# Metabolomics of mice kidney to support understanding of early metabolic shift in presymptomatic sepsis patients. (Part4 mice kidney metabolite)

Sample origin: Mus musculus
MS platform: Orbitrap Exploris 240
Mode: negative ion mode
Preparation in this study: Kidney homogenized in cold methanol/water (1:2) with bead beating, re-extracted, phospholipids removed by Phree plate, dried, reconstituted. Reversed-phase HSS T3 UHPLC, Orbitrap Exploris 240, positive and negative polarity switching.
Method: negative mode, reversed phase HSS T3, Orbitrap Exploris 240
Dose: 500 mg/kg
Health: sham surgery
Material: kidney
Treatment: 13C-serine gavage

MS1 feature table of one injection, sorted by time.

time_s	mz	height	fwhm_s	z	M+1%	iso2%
57	164.836	6.3e4	6	-	-	-
57	187.861	5.5e4	6	-	-	-
57	265.851	4.1e4	37	-	-	-
57	185.845	3.7e4	6	-	-	-
58	219.845	1.8e5	40	-	-	-
58	197.808	8.5e4	20	-	-	-
58	255.822	5.4e4	23	-	-	-
58	257.819	5.4e4	32	-	-	-
58	163.847	2.0e5	33	-	-	-
58	228.846	7.0e4	28	-	-	-
58	195.811	6.7e4	23	-	-	-
58	240.872	5.0e4	31	-	-	-
59	246.965	8.1e4	3	-	-	-
60	256.955	2.7e5	3	-	-	-
60	210.950	1.1e5	4	-	-	-
60	150.983	1.0e5	6	-	-	-
60	228.960	8.3e4	5	-	-	-
60	157.863	4.6e4	34	-	-	-
60	163.941	2.8e5	54	-	-	-
60	129.936	2.5e5	6	-	-	-
60	179.936	2.0e5	54	-	-	-
60	275.906	1.2e5	4	-	-	-
60	248.904	1.0e5	40	-	-	-
60	173.926	9.3e4	4	-	-	-
60	262.930	6.6e4	4	-	-	-
60	205.936	5.7e4	43	-	-	-
60	161.926	5.5e4	5	-	-	-
60	365.884	5.4e4	4	-	-	-
61	402.917	3.1e5	3	1	28	36
61	418.894	2.3e5	3	1	20	22
61	131.984	2.2e5	3	-	-	-
61	302.874	2.1e5	4	-	-	-
61	320.886	1.8e5	4	-	-	-
61	434.868	1.4e5	4	1	21	29
61	306.869	1.4e5	4	-	-	-
61	312.903	1.3e5	3	-	-	-
61	386.939	1.2e5	3	1	40	-
61	548.851	1.0e5	3	-	-	-
61	532.875	9.8e4	3	1	38	43
61	289.949	8.7e4	4	1	25	-
61	325.881	8.1e4	2	-	-	-
61	516.897	7.7e4	3	1	49	-
61	276.876	7.5e4	3	-	-	-
61	340.946	7.4e4	4	-	-	-
61	144.904	7.0e4	4	-	-	-
61	102.989	6.9e4	3	-	-	-
61	116.986	6.8e4	4	-	-	-
61	115.990	6.5e4	3	-	-	-
61	307.907	6.1e4	2	-	-	-
61	316.898	5.8e4	2	-	-	-
61	110.943	5.6e4	3	-	-	-
61	305.872	4.8e4	4	-	-	-
61	188.894	4.8e4	3	-	-	-
61	154.933	4.5e4	4	-	-	-
61	328.880	4.3e4	3	-	-	-
61	145.941	4.3e4	14	-	-	-
61	244.964	4.3e4	3	-	-	-
61	149.937	4.2e4	3	-	-	-
61	118.966	4.0e4	4	-	-	-
61	150.954	3.7e4	4	-	-	-
61	112.940	3.7e4	3	-	-	-
62	304.909	3.1e5	4	1	20	23
62	136.872	2.2e5	4	-	-	-
62	134.875	1.7e5	4	-	-	-
62	294.880	1.6e5	4	1	32	44
62	317.886	7.1e4	4	1	14	-
62	178.865	7.0e4	4	-	-	-
62	450.843	5.2e4	4	-	-	-
62	278.874	5.0e4	3	-	-	-
62	100.914	4.5e4	3	-	-	-
62	182.859	4.2e4	4	-	-	-
62	140.868	4.1e4	4	-	-	-
62	260.919	4.0e4	4	-	-	-
63	180.862	9.3e4	3	-	-	-
63	138.869	6.1e4	4	-	-	-
65	145.098	2.1e5	3	-	-	-
65	564.831	7.3e4	3	-	-	-
65	192.929	5.8e4	4	-	-	-
65	198.918	2.7e5	3	-	-	-
65	232.902	2.5e5	3	-	-	-
65	130.958	2.5e5	3	-	-	-
65	176.936	2.2e5	3	-	-	-
65	194.946	1.3e5	4	-	-	-
65	159.869	1.2e5	3	-	-	-
65	258.916	1.1e5	3	-	-	-
65	98.974	7.2e4	3	-	-	-
67	258.038	1.4e5	4	-	-	-
67	170.871	7.8e4	5	-	-	-
67	199.937	2.1e5	2	-	-	-
67	179.842	1.1e5	4	-	-	-
67	203.087	1.0e5	6	-	-	-
67	107.045	9.2e4	3	-	-	-
67	242.026	6.6e4	3	-	-	-
68	191.995	2.9e5	3	-	-	-
68	257.982	2.4e5	3	-	-	-
68	165.844	2.0e5	3	-	-	-
68	279.027	2.0e5	2	-	-	-
68	201.071	1.9e5	3	-	-	-
68	115.004	1.7e5	4	-	-	-
68	221.984	1.3e5	3	-	-	-
68	203.074	9.9e4	5	-	-	-
69	176.817	3.0e5	3	-	-	-
69	318.050	2.5e5	3	-	-	-
69	180.813	2.2e5	3	-	-	-
69	88.040	1.8e5	5	-	-	-
69	191.067	1.6e5	3	-	-	-
69	269.938	1.5e5	3	-	-	-
69	113.036	1.2e5	3	-	-	-
69	138.860	1.2e5	6	-	-	-
69	203.844	1.1e5	3	-	-	-
69	157.014	7.5e4	5	-	-	-
69	177.845	5.5e4	5	-	-	-
69	127.870	2.7e5	5	-	-	-
69	103.004	2.5e5	3	-	-	-
69	175.025	2.3e5	3	-	-	-
69	215.869	2.1e5	6	-	-	-
69	217.866	1.6e5	5	-	-	-
69	229.012	1.4e5	3	-	-	-
69	214.049	1.4e5	3	-	-	-
69	72.993	1.3e5	4	-	-	-
69	163.025	9.1e4	3	-	-	-
69	147.030	9.0e4	2	-	-	-
69	223.932	8.5e4	3	-	-	-
69	210.910	7.4e4	3	-	-	-
70	142.944	2.3e5	7	-	-	-
70	129.936	2.3e5	7	-	-	-
70	133.014	2.2e5	8	-	-	-
70	255.822	2.1e5	3	-	-	-
70	257.819	2.0e5	5	-	-	-
70	241.094	1.4e5	4	-	-	-
70	221.903	1.1e5	6	-	-	-
70	310.941	1.1e5	3	-	-	-
70	158.931	1.1e5	6	-	-	-
70	274.974	1.0e5	3	-	-	-
70	177.913	1.0e5	4	-	-	-
70	85.947	9.8e4	6	-	-	-
70	218.078	8.5e4	3	-	-	-
70	203.937	6.0e4	6	-	-	-
70	113.942	5.5e4	3	-	-	-
70	223.900	3.9e4	3	-	-	-
71	168.836	1.6e5	3	-	-	-
71	212.905	1.4e5	3	-	-	-
71	172.830	1.4e5	3	-	-	-
71	196.029	1.2e5	3	-	-	-
71	233.971	1.1e5	3	-	-	-
71	201.052	6.7e4	3	-	-	-
71	177.040	2.7e5	3	-	-	-
71	170.833	2.5e5	3	-	-	-
71	248.922	2.2e5	3	-	-	-
71	198.061	1.5e5	3	-	-	-
71	183.848	1.1e5	3	-	-	-
71	307.115	9.9e4	3	-	-	-
71	225.897	8.5e4	3	-	-	-
71	339.838	7.6e4	3	-	-	-
71	135.902	7.4e4	3	-	-	-
71	126.881	4.6e4	3	-	-	-
72	258.979	1.7e5	3	-	-	-
72	299.919	1.1e5	4	-	-	-
72	217.976	7.3e4	3	-	-	-
72	225.099	6.7e4	3	-	-	-
73	235.942	2.9e5	4	-	-	-
73	219.062	2.3e5	3	-	-	-
73	293.049	1.8e5	2	-	-	-
73	202.084	1.7e5	3	-	-	-
73	156.078	1.0e5	2	-	-	-
73	91.004	9.4e4	5	-	-	-
73	253.057	7.2e4	3	-	-	-
73	158.979	4.2e4	5	-	-	-
73	245.971	2.7e5	4	-	-	-
73	382.104	2.4e5	2	-	-	-
73	189.052	2.0e5	3	-	-	-
73	381.085	1.9e5	3	1	17	-
73	302.101	1.6e5	3	-	-	-
73	315.081	1.6e5	3	-	-	-
73	341.059	1.5e5	3	-	-	-
73	129.019	9.8e4	7	-	-	-
73	242.052	8.4e4	5	-	-	-
73	237.939	6.7e4	3	-	-	-
73	242.080	6.3e4	3	-	-	-
73	147.043	6.2e4	3	-	-	-
73	246.073	5.2e4	3	-	-	-
73	176.942	5.2e4	5	-	-	-
73	168.028	5.1e4	3	-	-	-
73	253.979	4.0e4	3	-	-	-
73	200.973	3.7e4	4	-	-	-
74	286.974	2.6e5	3	1	12	-
74	366.109	1.9e5	3	-	-	-
74	384.119	1.7e5	3	-	-	-
74	347.018	1.6e5	3	-	-	-
74	71.014	1.5e5	3	-	-	-
74	205.035	1.4e5	3	-	-	-
74	346.010	1.3e5	3	-	-	-
74	300.040	1.3e5	3	-	-	-
74	207.068	1.2e5	3	-	-	-
74	352.093	8.9e4	3	-	-	-
74	295.065	7.9e4	3	-	-	-
74	144.952	6.8e4	6	-	-	-
74	331.055	5.7e4	3	-	-	-
74	201.981	5.2e4	3	-	-	-
74	277.074	4.8e4	3	-	-	-
